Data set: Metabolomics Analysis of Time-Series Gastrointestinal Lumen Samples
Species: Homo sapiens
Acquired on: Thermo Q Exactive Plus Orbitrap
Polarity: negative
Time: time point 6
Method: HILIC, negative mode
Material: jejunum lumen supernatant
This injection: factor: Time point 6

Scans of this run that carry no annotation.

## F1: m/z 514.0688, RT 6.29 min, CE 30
intense [above 30% of base peak]	514.2823
faint [below 5%]	514.4644,514.4273,514.1396,514.0469

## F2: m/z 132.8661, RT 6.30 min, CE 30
intense [above 30% of base peak]	132.8662
faint [below 5%]	124.4807,123.6104,100.4102,97.1554,70.7165

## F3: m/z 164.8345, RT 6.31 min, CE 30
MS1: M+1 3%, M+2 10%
intense [above 30% of base peak]	164.8346
moderate [5-30%]	121.0278,87.0434
faint [below 5%]	117.0542,75.0069

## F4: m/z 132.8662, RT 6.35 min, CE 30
intense [above 30% of base peak]	132.8662
moderate [5-30%]	115.0018
faint [below 5%]	105.9852,71.0122,57.9038

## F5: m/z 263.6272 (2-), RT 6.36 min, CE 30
intense [above 30% of base peak]	453.2284,263.6271,74.0232
moderate [5-30%]	96.9586
faint [below 5%]	454.2304,213.2650,137.2025,136.7246,105.0160,58.8536

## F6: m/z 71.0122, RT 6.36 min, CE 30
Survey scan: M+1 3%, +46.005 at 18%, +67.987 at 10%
intense [above 30% of base peak]	71.0122
moderate [5-30%]	53.8213

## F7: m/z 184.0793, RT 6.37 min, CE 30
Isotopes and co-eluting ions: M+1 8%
intense [above 30% of base peak]	125.0229
moderate [5-30%]	165.8544,141.8739,74.8887,51.9147

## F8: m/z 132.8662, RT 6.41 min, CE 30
intense [above 30% of base peak]	132.8662
faint [below 5%]	115.0020,71.0120

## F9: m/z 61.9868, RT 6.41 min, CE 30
intense [above 30% of base peak]	61.9868

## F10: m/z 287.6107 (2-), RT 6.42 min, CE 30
intense [above 30% of base peak]	287.6104,96.9584
moderate [5-30%]	478.2613
faint [below 5%]	319.1313,291.6450,201.1230,201.1049,125.7186,54.3837

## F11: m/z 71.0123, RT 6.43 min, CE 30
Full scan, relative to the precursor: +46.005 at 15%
intense [above 30% of base peak]	71.0122
moderate [5-30%]	61.6958,60.7443,57.0196,52.3094,50.2858

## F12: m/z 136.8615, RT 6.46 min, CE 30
intense [above 30% of base peak]	136.8611
faint [below 5%]	112.5576,104.2050,99.4481,96.0420,53.3215,52.1489

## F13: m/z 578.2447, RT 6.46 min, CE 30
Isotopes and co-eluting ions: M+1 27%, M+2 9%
intense [above 30% of base peak]	498.2878
faint [below 5%]	578.2416

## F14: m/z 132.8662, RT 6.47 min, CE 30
intense [above 30% of base peak]	132.8662
faint [below 5%]	115.0019,92.9243,71.0122

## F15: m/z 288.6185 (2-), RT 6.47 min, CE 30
intense [above 30% of base peak]	288.6183
moderate [5-30%]	480.2776,96.9585
faint [below 5%]	202.2363,72.1532

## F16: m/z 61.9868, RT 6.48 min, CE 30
intense [above 30% of base peak]	61.9868

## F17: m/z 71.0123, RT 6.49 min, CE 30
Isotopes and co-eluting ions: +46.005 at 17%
intense [above 30% of base peak]	71.0123
moderate [5-30%]	53.0018

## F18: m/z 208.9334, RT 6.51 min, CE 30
intense [above 30% of base peak]	142.9970
moderate [5-30%]	173.0077,164.9216,112.9863,99.0070

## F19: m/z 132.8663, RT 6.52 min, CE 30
intense [above 30% of base peak]	132.8663
faint [below 5%]	123.0126,115.0021,72.9916,71.0122,66.9662,53.9832

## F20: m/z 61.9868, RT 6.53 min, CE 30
intense [above 30% of base peak]	61.9868

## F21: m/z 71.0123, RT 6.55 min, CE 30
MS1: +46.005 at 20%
intense [above 30% of base peak]	71.0123
moderate [5-30%]	58.0454,57.1204,55.5058,51.3141

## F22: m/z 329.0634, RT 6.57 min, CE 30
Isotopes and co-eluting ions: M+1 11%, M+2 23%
intense [above 30% of base peak]	293.0867
moderate [5-30%]	329.0638,131.0328
faint [below 5%]	129.0190,113.0224,102.0673,89.0226,73.8883,64.0819

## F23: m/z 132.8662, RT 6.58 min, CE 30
intense [above 30% of base peak]	132.8662
faint [below 5%]	115.0019,84.0344,72.9915,71.0120

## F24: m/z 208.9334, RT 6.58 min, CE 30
intense [above 30% of base peak]	142.9970
moderate [5-30%]	173.0079,112.9865,99.0068,58.9424

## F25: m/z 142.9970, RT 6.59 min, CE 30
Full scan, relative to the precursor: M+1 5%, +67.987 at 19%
intense [above 30% of base peak]	143.0349,142.9971

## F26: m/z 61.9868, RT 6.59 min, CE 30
intense [above 30% of base peak]	61.9868

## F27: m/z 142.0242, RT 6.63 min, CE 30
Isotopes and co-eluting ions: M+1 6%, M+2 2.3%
intense [above 30% of base peak]	123.5776,101.8293,74.1113,71.0236,55.1632

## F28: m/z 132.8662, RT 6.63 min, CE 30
intense [above 30% of base peak]	132.8662
faint [below 5%]	115.0018,71.0125,62.0684

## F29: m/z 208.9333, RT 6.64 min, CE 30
intense [above 30% of base peak]	142.9969
moderate [5-30%]	201.1079,190.1229,173.0082,112.9867,107.0498,102.0240,99.0072,57.9844

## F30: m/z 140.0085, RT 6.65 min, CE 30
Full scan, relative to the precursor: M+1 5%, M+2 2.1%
intense [above 30% of base peak]	97.0027
moderate [5-30%]	140.0078,129.4494,109.2911,108.7890,83.2442,70.2416,60.2995,59.8051,58.8409

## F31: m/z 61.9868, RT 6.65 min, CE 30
intense [above 30% of base peak]	61.9868

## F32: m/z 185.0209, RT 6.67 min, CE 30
intense [above 30% of base peak]	142.0242,114.0292,97.0027
moderate [5-30%]	140.0087,125.0230,99.0184,71.0234
faint [below 5%]	72.0073,69.0080

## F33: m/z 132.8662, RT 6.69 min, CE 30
intense [above 30% of base peak]	132.8662
faint [below 5%]	115.0977,115.0019,71.0122

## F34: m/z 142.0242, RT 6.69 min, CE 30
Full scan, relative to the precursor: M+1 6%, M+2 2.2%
intense [above 30% of base peak]	128.1339,52.9655,52.0423

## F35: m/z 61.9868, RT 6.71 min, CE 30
intense [above 30% of base peak]	61.9868

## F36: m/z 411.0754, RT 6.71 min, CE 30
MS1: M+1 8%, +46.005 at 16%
intense [above 30% of base peak]	228.0369,185.0303,182.0311,142.0249,139.0250,97.0029
moderate [5-30%]	243.8493,221.9417,140.0087,96.0185

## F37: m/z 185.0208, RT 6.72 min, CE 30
intense [above 30% of base peak]	142.0244,125.0229,114.0292,97.0028
moderate [5-30%]	140.0087,99.0184,71.0235
faint [below 5%]	143.0354,139.1325,69.0078

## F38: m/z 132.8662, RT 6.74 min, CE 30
intense [above 30% of base peak]	132.8662
faint [below 5%]	115.0021,81.9441,71.0123

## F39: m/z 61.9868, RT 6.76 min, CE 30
intense [above 30% of base peak]	61.9868

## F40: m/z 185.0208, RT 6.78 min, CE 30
intense [above 30% of base peak]	142.0246,125.0226,114.0295,97.0027
moderate [5-30%]	140.0088,99.0185,71.0235
faint [below 5%]	108.9268

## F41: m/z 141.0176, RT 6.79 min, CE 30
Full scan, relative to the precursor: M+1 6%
intense [above 30% of base peak]	141.0189
moderate [5-30%]	79.5101

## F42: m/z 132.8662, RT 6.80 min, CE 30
intense [above 30% of base peak]	132.8662
faint [below 5%]	115.0019,71.0122,70.0605

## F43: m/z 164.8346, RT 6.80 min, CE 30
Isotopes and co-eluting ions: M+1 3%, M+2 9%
intense [above 30% of base peak]	164.8347
faint [below 5%]	136.9307,121.0274

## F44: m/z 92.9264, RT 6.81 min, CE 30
intense [above 30% of base peak]	92.9264
moderate [5-30%]	81.1945,80.7368

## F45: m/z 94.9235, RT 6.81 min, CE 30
intense [above 30% of base peak]	94.9233
moderate [5-30%]	76.9682

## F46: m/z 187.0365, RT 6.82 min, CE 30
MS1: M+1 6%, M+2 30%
intense [above 30% of base peak]	151.4066,104.5784,99.9247,78.6570,78.3683

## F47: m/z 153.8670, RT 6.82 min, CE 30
intense [above 30% of base peak]	153.8671
faint [below 5%]	50.0245

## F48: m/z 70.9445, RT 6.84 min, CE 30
intense [above 30% of base peak]	66.8577

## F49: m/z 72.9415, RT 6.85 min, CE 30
intense [above 30% of base peak]	63.0127,57.9664,55.8926,52.8349,51.7414

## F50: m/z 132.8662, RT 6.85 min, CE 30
intense [above 30% of base peak]	132.8663
moderate [5-30%]	115.9191
faint [below 5%]	115.0020

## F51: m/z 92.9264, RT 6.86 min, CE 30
intense [above 30% of base peak]	92.9264
moderate [5-30%]	78.5386,63.8285,61.6112,60.4412

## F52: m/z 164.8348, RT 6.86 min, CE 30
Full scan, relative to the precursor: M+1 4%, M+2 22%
intense [above 30% of base peak]	164.8353
faint [below 5%]	129.0164,75.0071

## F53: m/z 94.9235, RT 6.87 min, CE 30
intense [above 30% of base peak]	94.9237
moderate [5-30%]	76.9683

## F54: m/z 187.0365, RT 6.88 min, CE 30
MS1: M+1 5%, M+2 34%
intense [above 30% of base peak]	90.5976,71.0321,62.1210

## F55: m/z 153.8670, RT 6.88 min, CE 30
intense [above 30% of base peak]	153.8670
faint [below 5%]	152.3389,118.8403,106.6076,95.7283

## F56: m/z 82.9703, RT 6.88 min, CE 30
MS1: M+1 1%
intense [above 30% of base peak]	66.9577,54.4678,52.9750,51.2435,51.1235

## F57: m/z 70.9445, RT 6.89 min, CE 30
intense [above 30% of base peak]	70.8501

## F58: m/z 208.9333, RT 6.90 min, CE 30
intense [above 30% of base peak]	142.9968
moderate [5-30%]	203.6792,201.7042,177.3422,108.3030,90.1023

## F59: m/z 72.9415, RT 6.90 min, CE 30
intense [above 30% of base peak]	73.0326

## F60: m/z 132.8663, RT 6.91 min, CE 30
intense [above 30% of base peak]	132.8662
moderate [5-30%]	115.0017,71.0119

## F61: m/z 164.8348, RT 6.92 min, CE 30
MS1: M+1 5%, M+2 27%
intense [above 30% of base peak]	164.8355
faint [below 5%]	75.0069

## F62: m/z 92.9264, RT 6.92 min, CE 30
intense [above 30% of base peak]	92.9264
faint [below 5%]	69.6393,69.0676,64.4305,51.6017

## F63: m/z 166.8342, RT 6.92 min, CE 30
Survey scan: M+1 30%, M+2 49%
intense [above 30% of base peak]	166.8335
faint [below 5%]	92.9265,83.8675

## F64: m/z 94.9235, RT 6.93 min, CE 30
intense [above 30% of base peak]	94.9234
moderate [5-30%]	76.9683
faint [below 5%]	84.9447,69.0257

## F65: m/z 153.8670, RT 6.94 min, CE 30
intense [above 30% of base peak]	153.8670
faint [below 5%]	134.0120,116.9877,99.9172,72.9875,58.9544

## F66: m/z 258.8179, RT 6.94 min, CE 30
intense [above 30% of base peak]	222.8411,220.8445
faint [below 5%]	238.8695,169.0132,138.8582,76.9034

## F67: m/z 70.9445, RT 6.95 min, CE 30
intense [above 30% of base peak]	71.0121

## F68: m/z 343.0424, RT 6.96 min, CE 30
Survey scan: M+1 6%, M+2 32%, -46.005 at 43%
intense [above 30% of base peak]	289.0569,175.0230,171.0290,167.7951,135.0283,133.8575,133.0132,116.0914,72.9916

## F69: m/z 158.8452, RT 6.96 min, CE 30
intense [above 30% of base peak]	158.8452
faint [below 5%]	138.6602,97.0283,77.8644,68.6617,66.8565,59.6455,50.7219

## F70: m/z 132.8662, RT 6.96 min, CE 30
intense [above 30% of base peak]	132.8662
moderate [5-30%]	115.0017
faint [below 5%]	71.0121

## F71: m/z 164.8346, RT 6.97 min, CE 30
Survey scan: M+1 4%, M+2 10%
intense [above 30% of base peak]	164.8346
faint [below 5%]	121.0278,75.0070

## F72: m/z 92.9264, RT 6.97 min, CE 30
intense [above 30% of base peak]	92.9265
faint [below 5%]	76.2163,62.3008,57.2806

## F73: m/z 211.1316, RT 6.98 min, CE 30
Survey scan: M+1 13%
intense [above 30% of base peak]	211.1315,121.0803,120.0740
moderate [5-30%]	167.1414,149.1084,76.0359,75.0292,73.0137
faint [below 5%]	94.9234,74.0200

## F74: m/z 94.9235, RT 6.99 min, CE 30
intense [above 30% of base peak]	94.9234,76.9685
moderate [5-30%]	90.0959,57.0537

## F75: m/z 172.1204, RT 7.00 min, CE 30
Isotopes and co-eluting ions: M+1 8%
intense [above 30% of base peak]	172.1204,154.0876,73.0138
faint [below 5%]	145.9270,114.0263,50.0458

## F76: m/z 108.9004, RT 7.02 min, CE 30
intense [above 30% of base peak]	108.9004

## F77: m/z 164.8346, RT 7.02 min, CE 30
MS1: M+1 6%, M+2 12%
intense [above 30% of base peak]	164.8347
moderate [5-30%]	148.0467,121.0279,75.0071

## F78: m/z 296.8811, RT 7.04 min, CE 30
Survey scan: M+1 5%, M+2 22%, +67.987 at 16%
intense [above 30% of base peak]	128.9579
faint [below 5%]	194.3552,52.8520

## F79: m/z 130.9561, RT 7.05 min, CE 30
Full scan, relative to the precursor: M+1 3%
intense [above 30% of base peak]	117.6605,72.0435,65.5266,64.4733,62.1100

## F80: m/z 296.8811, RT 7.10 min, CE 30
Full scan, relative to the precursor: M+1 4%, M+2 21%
intense [above 30% of base peak]	128.9579
moderate [5-30%]	199.5405
faint [below 5%]	175.0072,172.5252,158.5224,92.6997,68.5235,51.4561

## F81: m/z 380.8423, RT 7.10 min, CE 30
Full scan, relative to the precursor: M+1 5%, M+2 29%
intense [above 30% of base peak]	128.9580
moderate [5-30%]	304.2080,198.3824
faint [below 5%]	354.7533,328.5941,261.5087,197.6844,59.5052

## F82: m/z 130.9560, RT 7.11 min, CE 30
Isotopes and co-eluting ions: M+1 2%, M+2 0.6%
intense [above 30% of base peak]	91.6637,68.0736,62.3240

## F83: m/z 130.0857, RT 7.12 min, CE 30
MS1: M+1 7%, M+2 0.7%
intense [above 30% of base peak]	130.0858
moderate [5-30%]	100.8908,67.5976,54.6418

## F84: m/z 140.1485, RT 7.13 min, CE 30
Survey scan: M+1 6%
intense [above 30% of base peak]	140.1486
moderate [5-30%]	133.1346,93.1086,90.0350,77.8705,76.0686

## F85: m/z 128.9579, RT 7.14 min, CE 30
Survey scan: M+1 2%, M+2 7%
intense [above 30% of base peak]	122.0158,71.2202

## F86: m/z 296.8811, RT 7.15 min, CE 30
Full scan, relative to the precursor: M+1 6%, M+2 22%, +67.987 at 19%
intense [above 30% of base peak]	128.9582
moderate [5-30%]	277.8384,215.6554,199.5435,120.1600,115.7274,76.4497,63.6270,62.5881

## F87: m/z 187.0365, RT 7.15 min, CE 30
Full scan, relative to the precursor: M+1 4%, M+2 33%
intense [above 30% of base peak]	183.1307,135.8068,90.2557,86.5427,80.2723,59.7870,56.7109,54.8791,53.2242

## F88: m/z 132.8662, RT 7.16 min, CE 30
intense [above 30% of base peak]	132.8663
faint [below 5%]	117.3890,100.2600,95.4285,77.6728,52.3659

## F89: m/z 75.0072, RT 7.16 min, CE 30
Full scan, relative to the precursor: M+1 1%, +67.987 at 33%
intense [above 30% of base peak]	75.0072
faint [below 5%]	71.3850,61.8090

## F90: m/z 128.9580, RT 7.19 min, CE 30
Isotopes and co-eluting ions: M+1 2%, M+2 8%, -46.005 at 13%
intense [above 30% of base peak]	123.9770,115.0530,111.8779,106.9223,94.8961,91.0760,67.0174,60.8898,60.0475,57.0327

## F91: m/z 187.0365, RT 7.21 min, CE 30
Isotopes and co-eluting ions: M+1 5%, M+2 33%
intense [above 30% of base peak]	185.2680,153.2866,105.1974,100.7903,64.6186,57.5222

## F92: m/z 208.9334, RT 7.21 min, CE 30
intense [above 30% of base peak]	142.9974
moderate [5-30%]	181.2213,173.0081,151.8462,112.9866,97.8948

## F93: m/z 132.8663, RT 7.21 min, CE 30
intense [above 30% of base peak]	132.8662
faint [below 5%]	113.1546,112.8932,85.0040,71.0122

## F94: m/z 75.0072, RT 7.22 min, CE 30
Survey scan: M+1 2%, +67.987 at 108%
intense [above 30% of base peak]	75.0072
moderate [5-30%]	72.9914
faint [below 5%]	54.1396

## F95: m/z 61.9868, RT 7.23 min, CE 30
intense [above 30% of base peak]	61.9868

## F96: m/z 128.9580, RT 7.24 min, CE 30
intense [above 30% of base peak]	81.1761,75.0250,74.8288,62.1726,50.8996

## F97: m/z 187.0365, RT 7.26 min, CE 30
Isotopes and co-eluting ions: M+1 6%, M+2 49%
intense [above 30% of base peak]	184.6022,131.8670,99.9245,91.6901,86.2537,85.4025,75.6909,60.1341,55.3267

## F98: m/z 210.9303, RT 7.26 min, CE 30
intense [above 30% of base peak]	142.9974
moderate [5-30%]	199.0096,84.0576,57.9905

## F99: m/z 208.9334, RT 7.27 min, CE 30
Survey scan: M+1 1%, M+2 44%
intense [above 30% of base peak]	142.9971
moderate [5-30%]	173.0086,172.9566,112.9864,104.8521,78.9807

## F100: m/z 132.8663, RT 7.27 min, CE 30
intense [above 30% of base peak]	132.8662
moderate [5-30%]	115.0023
faint [below 5%]	71.0120

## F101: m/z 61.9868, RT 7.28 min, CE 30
intense [above 30% of base peak]	61.9868
faint [below 5%]	51.0458

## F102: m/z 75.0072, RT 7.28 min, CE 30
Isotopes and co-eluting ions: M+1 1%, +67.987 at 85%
intense [above 30% of base peak]	75.0073
moderate [5-30%]	72.9913

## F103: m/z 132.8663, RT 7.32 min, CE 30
intense [above 30% of base peak]	132.8662
moderate [5-30%]	115.0019
faint [below 5%]	71.0123,54.7271

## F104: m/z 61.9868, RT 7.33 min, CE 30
intense [above 30% of base peak]	61.9868

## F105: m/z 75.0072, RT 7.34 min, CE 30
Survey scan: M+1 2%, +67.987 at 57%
intense [above 30% of base peak]	75.0072
faint [below 5%]	72.9917,68.7990,59.4607

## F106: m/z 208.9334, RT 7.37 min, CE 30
intense [above 30% of base peak]	142.9971
moderate [5-30%]	201.7019,192.6536,191.3969,173.0085,112.9866,112.4950,67.2882,61.2087,56.5913

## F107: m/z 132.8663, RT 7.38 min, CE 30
intense [above 30% of base peak]	132.8663
faint [below 5%]	115.0018,86.1950,59.3261,56.9450,55.5356,52.1630

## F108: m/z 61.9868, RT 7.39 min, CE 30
intense [above 30% of base peak]	61.9868
faint [below 5%]	57.0117

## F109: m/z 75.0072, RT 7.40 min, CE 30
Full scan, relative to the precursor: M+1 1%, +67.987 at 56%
intense [above 30% of base peak]	75.0072
faint [below 5%]	74.3397

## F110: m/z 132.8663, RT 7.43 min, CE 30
intense [above 30% of base peak]	132.8662
faint [below 5%]	116.0995,109.5795,79.4941,77.7752,75.1000

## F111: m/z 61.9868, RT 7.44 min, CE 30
intense [above 30% of base peak]	61.9868
faint [below 5%]	52.9809

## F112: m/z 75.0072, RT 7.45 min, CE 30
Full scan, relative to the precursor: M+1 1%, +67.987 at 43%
intense [above 30% of base peak]	75.0071
moderate [5-30%]	72.9915
faint [below 5%]	53.2594

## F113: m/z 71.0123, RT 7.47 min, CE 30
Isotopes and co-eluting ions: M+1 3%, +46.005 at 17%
intense [above 30% of base peak]	71.0121,67.7584

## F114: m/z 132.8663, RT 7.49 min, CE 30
intense [above 30% of base peak]	132.8662
faint [below 5%]	91.0015,53.4041

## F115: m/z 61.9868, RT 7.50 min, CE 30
intense [above 30% of base peak]	61.9868

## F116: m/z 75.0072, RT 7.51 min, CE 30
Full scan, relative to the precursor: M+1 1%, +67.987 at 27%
intense [above 30% of base peak]	75.0072
faint [below 5%]	69.2933,64.8427,57.2172,53.2935,50.4301

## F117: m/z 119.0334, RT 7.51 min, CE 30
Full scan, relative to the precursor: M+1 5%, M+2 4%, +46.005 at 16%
intense [above 30% of base peak]	71.0123,50.9697

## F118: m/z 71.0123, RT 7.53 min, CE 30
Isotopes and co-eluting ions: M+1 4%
intense [above 30% of base peak]	71.0123
moderate [5-30%]	69.3785
